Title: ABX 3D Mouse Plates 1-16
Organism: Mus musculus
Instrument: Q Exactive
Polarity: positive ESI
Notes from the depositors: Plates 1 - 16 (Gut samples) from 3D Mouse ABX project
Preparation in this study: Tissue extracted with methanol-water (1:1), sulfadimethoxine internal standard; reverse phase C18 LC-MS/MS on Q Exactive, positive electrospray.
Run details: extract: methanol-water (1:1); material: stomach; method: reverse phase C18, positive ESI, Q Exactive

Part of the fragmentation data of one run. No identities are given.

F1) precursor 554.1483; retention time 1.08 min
ms2 <- data.frame(mz = c(50.0592, 91.9292, 95.1077, 131.0658, 247.2417, 365.4301, 374.0848, 392.0946, 521.4872, 554.1479),
  i = c(5, 10, 6, 7, 8, 8, 12, 16, 9, 100))

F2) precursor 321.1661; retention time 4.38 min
ms2 <- data.frame(mz = c(89.9666, 91.0542, 118.9577, 136.9623, 321.1673),
  i = c(3, 16, 3, 3, 100))

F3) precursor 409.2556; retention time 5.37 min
ms2 <- data.frame(mz = c(56.0829, 72.0314, 77.9777, 85.9128, 269.1362, 332.4070, 349.8507, 409.2567),
  i = c(1, 2, 2, 2, 5, 2, 2, 100))

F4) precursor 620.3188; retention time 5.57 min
ms2 <- data.frame(mz = c(60.9664, 230.0424, 413.2668, 620.3187),
  i = c(3, 100, 14, 18))

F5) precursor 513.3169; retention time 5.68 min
ms2 <- data.frame(mz = c(52.0551, 89.0651, 124.0394, 273.7569, 338.1135, 430.2127, 435.9705, 465.3412, 513.3160),
  i = c(6, 7, 28, 8, 8, 13, 8, 7, 100))

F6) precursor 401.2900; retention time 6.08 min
ms2 <- data.frame(mz = c(115.0365, 145.0609, 146.0640, 401.2885),
  i = c(37, 14, 4, 100))

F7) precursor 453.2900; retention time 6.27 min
ms2 <- data.frame(mz = c(62.0604, 110.0218, 128.0319, 313.2737, 366.2625, 391.2918, 435.2816, 453.2940),
  i = c(3, 3, 24, 19, 18, 2, 4, 100))

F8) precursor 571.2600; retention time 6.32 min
ms2 <- data.frame(mz = c(104.1068, 124.9995, 127.0338, 184.0742, 333.1513, 335.1667, 336.1704, 409.2050, 435.9356),
  i = c(24, 5, 3, 36, 15, 100, 8, 8, 3))

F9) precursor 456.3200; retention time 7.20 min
ms2 <- data.frame(mz = c(88.0048, 108.1387, 115.0367, 137.9739, 243.1063, 317.1483, 321.2763, 322.2802, 456.3216),
  i = c(2, 2, 13, 2, 2, 2, 36, 2, 100))

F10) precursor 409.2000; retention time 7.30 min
ms2 <- data.frame(mz = c(237.0572, 243.0683, 255.0675, 283.1151, 329.1211, 331.1354, 333.1513, 334.1623, 335.1671, 336.1702, 351.1610, 353.1788, 376.1947, 409.2033),
  i = c(4, 2, 3, 3, 2, 7, 21, 3, 100, 11, 3, 3, 3, 5))

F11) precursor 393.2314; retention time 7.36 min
ms2 <- data.frame(mz = c(55.0548, 56.9653, 81.0701, 102.0153, 123.0443, 124.0477, 158.0581, 163.0760, 164.0790, 214.7811, 319.1948, 320.1996, 337.2054, 338.2122),
  i = c(4, 4, 4, 4, 23, 5, 4, 15, 7, 4, 100, 6, 94, 7))

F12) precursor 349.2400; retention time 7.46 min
ms2 <- data.frame(mz = c(59.0495, 271.2031, 349.2366),
  i = c(7, 8, 100))

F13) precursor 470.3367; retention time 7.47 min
ms2 <- data.frame(mz = c(321.2759, 322.7421, 325.9544, 357.0363, 470.3365),
  i = c(45, 5, 5, 6, 100))

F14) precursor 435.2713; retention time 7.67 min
ms2 <- data.frame(mz = c(81.0702, 95.0858, 107.0420, 113.0000, 149.0426, 159.8305, 169.0268, 375.2498, 435.2694),
  i = c(9, 8, 8, 11, 7, 8, 24, 26, 100))

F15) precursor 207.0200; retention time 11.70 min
ms2 <- data.frame(mz = c(113.9639, 115.9642, 116.9724, 124.0870, 133.9747, 148.0867, 156.9910, 165.1130, 165.9910, 166.0975, 184.0016),
  i = c(2, 100, 6, 2, 35, 2, 6, 4, 6, 2, 10))

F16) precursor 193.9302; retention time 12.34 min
ms2 <- data.frame(mz = c(58.0657, 59.0731, 72.9372, 107.0491, 113.9637, 135.0441, 141.9701, 142.9779, 149.0596, 170.9143, 170.9441, 170.9731, 188.9248, 193.9302),
  i = c(23, 2, 2, 3, 5, 72, 5, 3, 4, 42, 2, 5, 100, 69))
